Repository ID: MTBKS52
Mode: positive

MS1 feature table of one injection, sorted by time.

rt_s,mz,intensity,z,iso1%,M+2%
865,110.520,8.1e0,-,-,-
866,536.507,2.9e1,-,-,-
866,517.454,1.0e1,-,-,-
867,145.953,2.9e1,-,-,-
867,554.529,2.5e1,-,-,-
867,636.647,2.6e1,-,-,-
867,523.500,1.3e1,-,-,-
867,570.480,1.3e1,-,-,-
868,454.454,2.8e1,-,-,-
868,440.429,1.6e1,-,-,-
868,402.827,9.1e0,-,-,-
869,564.585,2.3e1,-,-,-
869,512.518,1.8e1,-,-,-
869,108.027,9.7e0,-,-,-
869,141.000,5.8e1,-,-,-
869,113.962,1.3e1,-,-,-
870,183.956,1.6e1,-,-,-
870,114.020,1.2e1,-,-,-
871,142.999,2.7e1,-,-,-
872,101.074,5.6e1,-,-,-
872,551.520,2.3e1,-,-,-
873,113.016,5.0e1,-,-,-
873,101.013,1.3e1,-,-,-
874,590.514,1.8e1,-,-,-
874,140.997,5.7e1,-,-,-
874,552.521,3.8e1,-,-,-
874,646.609,2.1e1,-,-,-
874,110.523,1.1e1,-,-,-
875,100.016,1.5e1,-,-,-
875,490.427,2.1e1,-,-,-
875,183.961,2.1e1,-,-,-
877,141.965,7.5e1,-,-,-
877,494.467,6.1e1,-,-,-
877,593.588,2.0e1,-,-,-
877,188.983,1.5e1,-,-,-
878,520.489,5.0e1,-,-,-
878,577.564,2.0e1,-,-,-
878,113.021,4.3e1,-,-,-
879,284.905,5.4e1,-,-,-
879,158.967,3.5e1,-,-,-
